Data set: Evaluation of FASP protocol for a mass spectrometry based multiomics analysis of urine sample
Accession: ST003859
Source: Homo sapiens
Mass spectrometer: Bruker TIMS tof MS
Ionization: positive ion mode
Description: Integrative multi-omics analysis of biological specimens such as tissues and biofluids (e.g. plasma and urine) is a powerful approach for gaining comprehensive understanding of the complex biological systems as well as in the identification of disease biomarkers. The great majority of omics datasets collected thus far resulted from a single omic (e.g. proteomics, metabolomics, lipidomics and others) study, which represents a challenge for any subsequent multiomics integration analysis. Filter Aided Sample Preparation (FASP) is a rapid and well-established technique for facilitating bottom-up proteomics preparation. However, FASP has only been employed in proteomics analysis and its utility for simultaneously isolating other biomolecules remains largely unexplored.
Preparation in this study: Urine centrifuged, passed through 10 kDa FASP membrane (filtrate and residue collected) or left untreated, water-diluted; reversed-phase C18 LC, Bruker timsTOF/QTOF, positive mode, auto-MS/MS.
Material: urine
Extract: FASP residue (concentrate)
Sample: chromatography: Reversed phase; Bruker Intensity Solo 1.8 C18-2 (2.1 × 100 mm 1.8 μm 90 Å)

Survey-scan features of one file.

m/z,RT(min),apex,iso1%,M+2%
274.141,10.16,6.1e3,20,-
212.235,10.16,5.2e3,16,-
496.249,10.16,2.2e3,-,-
428.206,10.17,2.2e3,-,-
403.317,10.17,2.2e3,-,-
449.249,10.18,2.2e3,34,-
367.217,10.19,3.2e3,-,-
237.183,10.19,3.0e3,24,-
285.165,10.19,2.2e3,-,-
362.323,10.20,3.7e3,26,-
317.244,10.20,2.9e3,-,-
531.305,10.21,1.1e4,37,12
299.234,10.21,4.0e3,30,-
278.172,10.21,3.9e3,18,-
315.131,10.21,3.0e3,17,-
407.200,10.22,5.3e3,31,-
83.085,10.22,3.8e3,-,-
429.181,10.22,3.3e3,23,-
533.267,10.22,3.0e3,-,-
368.276,10.23,5.3e3,30,-
57.069,10.23,3.1e3,-,-
385.306,10.23,2.8e3,36,-
288.287,10.24,5.7e3,22,-
334.292,10.24,5.5e3,19,-
597.358,10.24,5.2e3,-,-
615.368,10.24,5.1e3,41,-
321.176,10.24,3.9e3,21,-
561.337,10.24,2.4e3,45,-
537.262,10.24,2.3e3,36,-
293.134,10.25,4.9e3,20,-
637.350,10.25,2.5e3,35,-
301.196,10.25,2.2e3,-,-
344.276,10.26,7.3e3,21,-
299.194,10.26,4.6e3,-,-
465.244,10.26,4.4e3,30,-
235.131,10.26,2.2e3,-,-
367.133,10.27,8.8e3,19,-
242.246,10.27,3.9e3,-,-
290.747,10.27,3.7e3,-,-
61.039,10.29,5.1e3,-,-
